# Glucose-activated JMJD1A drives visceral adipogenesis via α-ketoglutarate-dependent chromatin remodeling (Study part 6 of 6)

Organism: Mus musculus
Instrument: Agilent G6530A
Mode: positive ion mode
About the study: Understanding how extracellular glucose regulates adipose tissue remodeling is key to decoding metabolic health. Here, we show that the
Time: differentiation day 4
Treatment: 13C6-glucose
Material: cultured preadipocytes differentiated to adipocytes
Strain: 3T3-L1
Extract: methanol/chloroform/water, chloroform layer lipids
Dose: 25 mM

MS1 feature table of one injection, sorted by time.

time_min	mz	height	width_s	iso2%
10.26	1482.093	4.2e2	7	-
10.26	1483.078	3.2e2	9	-
10.26	168.036	2.9e2	9	-
10.27	769.549	3.3e2	6	-
10.27	163.134	3.1e2	10	-
10.27	401.288	2.6e2	10	-
10.27	253.190	2.5e2	5	-
10.28	401.293	2.2e2	12	-
10.28	850.780	2.2e2	3	-
10.29	1408.064	5.9e2	6	46
10.29	226.200	2.7e2	21	-
10.31	436.340	5.5e2	15	-
10.31	281.211	3.3e2	13	-
10.31	1441.045	3.0e2	7	-
10.31	219.175	2.8e2	10	-
10.31	125.070	2.6e2	22	-
10.32	797.591	7.9e2	7	-
10.32	698.509	7.6e2	11	-
10.33	113.132	6.3e2	25	-
10.33	155.108	3.5e2	12	-
10.33	1348.002	2.8e2	6	-
10.33	248.164	2.7e2	44	-
10.34	311.310	3.5e2	6	-
10.34	844.598	2.2e2	11	-
10.35	699.516	3.9e2	10	-
10.35	827.593	2.6e2	9	-
10.35	1492.139	2.4e2	8	-
10.35	1497.114	2.2e2	5	-
10.36	707.572	7.5e2	8	-
10.36	296.240	3.9e2	8	-
10.36	542.475	3.7e2	7	-
10.37	1504.144	3.5e2	10	-
10.37	1502.111	3.3e2	19	-
10.37	150.026	2.2e2	6	-
10.38	1526.130	7.9e2	11	54
10.38	737.524	3.1e2	3	-
10.39	237.179	2.4e2	9	-
10.41	826.593	4.4e2	8	-
10.42	1555.186	3.1e2	5	-
10.43	759.587	4.1e2	5	-
10.43	1491.114	3.6e2	11	-
10.43	1503.124	3.6e2	11	-
10.43	1554.161	3.2e2	17	-
10.43	424.453	2.6e2	9	-
10.43	127.111	2.3e2	9	-
10.43	149.060	2.2e2	3	-
10.44	816.585	5.4e2	13	-
10.44	184.072	4.2e2	10	-
10.44	1553.123	2.8e2	7	-
10.44	1525.165	2.7e2	9	-
10.44	1532.643	2.5e2	8	-
10.45	311.313	3.0e2	6	-
10.46	1544.152	6.0e2	11	-
10.46	1490.111	4.1e2	9	-
10.46	763.102	4.0e2	5	-
10.47	762.256	7.7e2	8	-
10.47	692.521	6.4e2	12	-
10.47	763.122	4.3e2	11	-
10.47	1532.143	4.0e2	10	-
10.47	798.584	3.7e2	17	-
10.47	111.092	2.4e2	8	-
10.48	763.046	4.9e2	7	-
10.48	761.115	3.4e2	5	-
10.48	763.479	3.0e2	7	-
10.49	762.436	6.7e2	7	-
10.49	762.387	6.5e2	7	-
10.50	693.522	2.9e2	9	-
10.52	1552.136	4.2e2	8	-
10.52	249.202	2.5e2	3	-
10.52	1529.152	2.3e2	14	-
10.53	1526.112	5.0e2	6	-
10.54	751.540	4.0e2	4	-
10.54	759.576	3.9e2	7	-
10.55	706.558	2.5e2	3	-
10.55	139.118	2.2e2	19	-
10.56	207.160	2.8e2	29	-
10.57	209.200	2.6e2	25	-
10.57	185.115	2.6e2	11	-
10.57	241.213	2.4e2	11	-
10.58	752.563	5.3e2	9	-
10.58	269.216	3.7e2	17	-
10.59	818.600	8.1e2	9	-
10.59	568.490	5.3e2	8	-
10.60	1535.135	4.7e2	10	-
10.60	736.540	3.3e2	4	-
10.60	285.242	3.2e2	7	-
10.60	226.199	2.7e2	14	-
10.62	111.088	2.8e2	11	-
10.62	753.587	2.2e2	7	-
10.63	296.245	4.1e2	3	-
10.64	207.156	2.6e2	6	-
10.64	703.547	2.3e2	5	-
10.65	530.475	3.4e2	7	-
10.65	756.558	3.4e2	6	-
10.66	728.600	3.3e2	10	-
10.66	379.355	2.8e2	6	-
10.66	226.196	2.7e2	12	-
10.66	401.292	2.4e2	10	-
10.67	1448.037	3.8e2	9	-
10.68	411.360	4.3e2	7	-
